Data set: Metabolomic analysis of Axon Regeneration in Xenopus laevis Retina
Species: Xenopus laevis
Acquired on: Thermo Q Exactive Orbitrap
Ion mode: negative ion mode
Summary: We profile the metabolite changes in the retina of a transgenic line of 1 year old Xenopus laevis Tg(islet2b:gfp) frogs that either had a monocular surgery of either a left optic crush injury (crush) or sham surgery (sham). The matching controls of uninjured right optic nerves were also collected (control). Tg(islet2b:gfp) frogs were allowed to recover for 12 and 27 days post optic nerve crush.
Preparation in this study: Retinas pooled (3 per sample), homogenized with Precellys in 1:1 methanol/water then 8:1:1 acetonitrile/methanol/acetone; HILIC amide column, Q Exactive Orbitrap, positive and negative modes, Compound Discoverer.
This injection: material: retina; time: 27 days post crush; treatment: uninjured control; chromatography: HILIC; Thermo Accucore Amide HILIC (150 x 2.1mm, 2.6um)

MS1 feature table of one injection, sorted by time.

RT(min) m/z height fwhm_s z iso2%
14.18 174.094 2.6e3 20 - -
14.20 432.582 1.7e3 7 - -
14.20 87.714 1.7e3 9 - -
14.23 164.835 1.8e4 6 - -
14.23 92.006 1.8e4 5 - -
14.23 92.927 1.4e4 4 - -
14.23 102.956 1.3e4 7 - -
14.23 94.924 9.3e3 4 - -
14.23 128.959 8.3e3 4 - -
14.23 93.007 7.2e3 5 - -
14.23 635.557 1.7e3 10 - -
14.30 134.894 3.1e4 4 - -
14.30 381.160 1.9e4 6 - -
14.30 286.081 1.4e4 4 1 -
14.30 119.034 1.2e4 4 - -
14.30 144.923 1.1e4 6 - -
14.30 166.915 8.5e3 5 - -
14.30 190.894 8.2e3 9 - -
14.30 169.833 7.5e3 6 - -
14.30 167.836 7.3e3 6 - -
14.30 383.157 5.4e3 6 - -
14.30 197.038 4.2e3 13 - -
14.30 231.071 4.0e3 5 - -
14.30 240.005 3.4e3 7 - -
14.30 115.920 3.1e3 5 - -
14.30 230.007 3.0e3 10 - -
14.30 174.839 2.0e3 5 - -
14.32 280.070 6.8e3 6 - -
14.32 236.096 5.5e3 6 - -
14.32 250.112 5.0e3 5 - -
14.32 87.717 1.9e3 24 - -
14.34 235.084 3.7e4 6 1 -
14.34 102.956 3.3e4 5 - -
14.34 136.862 3.0e4 5 - -
14.34 180.972 2.9e4 6 - -
14.34 259.816 2.9e4 4 - -
14.34 94.924 2.7e4 4 - -
14.34 441.681 2.4e4 4 - -
14.34 439.684 2.2e4 4 - -
14.34 159.844 2.0e4 4 - -
14.34 123.901 1.9e4 4 - -
14.34 94.989 1.8e4 4 - -
14.34 107.993 1.7e4 4 - -
14.34 127.000 1.5e4 4 - -
14.34 209.833 1.5e4 4 - -
14.34 421.227 1.5e4 4 - -
14.34 223.849 1.5e4 4 - -
14.34 248.961 1.4e4 4 - -
14.34 443.678 1.4e4 4 - -
14.34 129.975 1.4e4 4 - -
14.34 164.839 1.3e4 4 - -
14.34 136.861 1.2e4 5 - -
14.34 119.946 1.1e4 5 - -
14.34 148.006 1.1e4 6 - -
14.34 116.003 1.1e4 5 - -
14.34 89.023 1.1e4 5 - -
14.34 437.688 1.0e4 13 - -
14.34 135.970 9.7e3 4 - -
14.34 137.008 9.4e3 7 - -
14.34 108.901 9.3e3 4 - -
14.34 116.927 9.2e3 5 - -
14.34 203.799 9.1e3 5 - -
14.34 469.713 8.7e3 4 - -
14.34 158.846 8.5e3 4 - -
14.34 182.022 8.3e3 6 - -
14.34 214.135 8.1e3 5 - -
14.34 167.931 7.9e3 5 - -
14.34 155.873 7.5e3 6 - -
14.34 118.930 6.8e3 13 - -
14.34 445.676 6.7e3 10 - -
14.34 142.909 6.5e3 7 - -
14.34 177.844 6.5e3 15 - -
14.34 146.965 6.4e3 6 - -
14.34 110.898 6.2e3 8 - -
14.34 262.976 6.2e3 14 - -
14.34 194.988 6.0e3 6 - -
14.34 166.834 5.8e3 4 - -
14.34 253.827 5.6e3 13 - -
14.34 467.716 5.6e3 15 - -
14.34 238.932 5.6e3 15 - -
14.34 196.947 5.3e3 4 - -
14.34 70.945 5.2e3 8 - -
14.34 258.819 5.2e3 17 - -
14.34 256.994 5.1e3 10 - -
14.34 264.935 5.1e3 13 - -
14.34 173.084 4.9e3 8 - -
14.34 166.836 4.8e3 15 - -
14.34 166.832 4.8e3 7 - -
14.34 199.035 4.6e3 8 - -
14.34 72.942 4.6e3 8 - -
14.34 150.886 4.6e3 19 - -
14.34 152.883 4.4e3 10 - -
14.34 96.921 4.3e3 4 - -
14.34 471.710 4.2e3 14 - -
14.34 96.959 4.2e3 5 - -
14.34 228.994 4.1e3 6 - -
14.34 203.844 4.1e3 7 - -
14.34 325.185 4.0e3 3 - -
14.34 261.813 3.7e3 4 - -
14.34 127.896 3.6e3 12 - -
14.34 179.841 3.6e3 4 - -
14.34 217.860 3.4e3 14 - -
14.34 146.031 3.2e3 10 - -
14.34 189.931 3.2e3 17 - -
14.34 209.061 3.1e3 7 - -
14.34 244.985 2.9e3 13 - -
14.34 411.653 2.9e3 20 - -
14.34 171.870 2.9e3 14 - -
14.34 126.979 2.8e3 13 - -
14.34 384.936 2.8e3 4 - -
14.34 232.109 2.7e3 16 - -
14.34 116.971 2.4e3 13 - -
14.34 215.868 2.2e3 6 - -
14.34 181.837 2.1e3 5 - -
14.34 170.870 2.0e3 5 - -
14.34 434.579 2.0e3 14 - -
14.34 339.200 1.9e3 10 - -
14.34 156.886 1.7e3 23 - -
14.34 201.032 1.5e3 12 - -
14.34 252.109 1.5e3 23 - -
14.34 174.955 1.5e3 25 - -
14.34 194.103 1.5e3 9 - -
14.34 91.876 1.4e3 15 - -
14.35 140.912 1.0e4 6 - -
14.35 170.943 5.5e3 6 - -
14.35 316.948 5.0e3 8 - -
14.42 164.836 2.3e4 6 - -
14.42 162.842 1.3e4 7 - -
14.42 195.806 5.2e3 10 - -
14.42 256.822 3.8e3 16 - -
14.42 172.941 3.5e3 20 - -
14.42 202.802 3.1e3 21 - -
14.42 157.871 2.6e3 24 - -
14.42 306.919 2.2e3 10 - -
14.42 265.148 1.7e3 14 - -
14.44 134.865 3.7e4 6 - -
14.44 259.816 2.2e4 5 - -
14.44 125.898 5.6e3 13 - -
14.46 218.093 3.3e4 9 - -
14.46 92.927 2.5e4 5 - -
14.46 164.835 2.0e4 4 - -
14.46 94.924 1.8e4 5 - -
14.46 196.811 1.6e4 5 1 -
14.46 94.989 1.1e4 4 - -
14.46 80.973 5.5e3 8 - -
14.46 194.988 4.4e3 12 - -
14.46 413.650 3.2e3 16 - -
14.46 135.075 2.1e3 8 - -
14.46 238.093 1.5e3 7 - -
14.48 421.227 1.1e4 9 - -
14.48 87.720 1.6e3 18 - -
14.51 171.831 2.0e3 5 - -
14.53 196.811 1.2e4 5 - -
14.53 136.891 5.2e3 10 - -
14.53 240.005 1.8e3 6 - -
14.56 144.991 2.7e3 10 - -
14.60 789.419 1.9e3 15 - -
14.62 235.083 3.7e4 4 1 -
14.62 82.971 3.7e4 8 - -
14.62 164.835 3.6e4 4 - -
14.62 180.972 3.5e4 3 - -
14.62 219.855 3.5e4 4 - -
14.62 134.894 3.5e4 4 - -
14.62 259.816 3.0e4 4 - -
14.62 221.852 2.9e4 4 - -
14.62 128.959 2.8e4 4 - -
14.62 123.901 2.8e4 4 - -
14.62 159.844 2.8e4 4 - -
14.62 161.841 2.7e4 4 - -
14.62 248.960 2.2e4 4 - -
14.62 127.000 2.1e4 5 - -
14.62 421.227 2.1e4 4 1 -
14.62 188.897 2.0e4 4 - -
14.62 119.034 2.0e4 4 - -
14.62 439.684 1.8e4 5 - -
14.62 381.160 1.7e4 4 - -
14.62 119.946 1.7e4 4 - -
14.62 164.839 1.6e4 4 - -
14.62 136.861 1.5e4 4 - -
14.62 140.912 1.5e4 4 - -
14.62 116.927 1.5e4 4 - -
14.62 148.006 1.3e4 4 - -
14.62 209.833 1.3e4 4 - -
14.62 129.975 1.3e4 4 - -
14.62 186.103 1.3e4 4 - -
14.62 223.849 1.2e4 5 - -
14.62 203.799 1.2e4 4 - -
14.62 144.922 1.2e4 4 - -
14.62 163.838 1.1e4 4 - -
14.62 136.891 1.1e4 6 - -
14.62 102.956 1.1e4 5 - -
14.62 125.899 1.1e4 5 - -
14.62 214.135 1.1e4 5 - -
14.62 142.909 1.0e4 4 - -
14.62 316.948 9.5e3 5 - -
14.62 167.931 9.4e3 4 - -
14.62 135.970 9.1e3 4 - -
14.62 146.965 9.1e3 4 - -
14.62 200.119 9.1e3 4 - -
14.62 169.833 9.0e3 4 - -
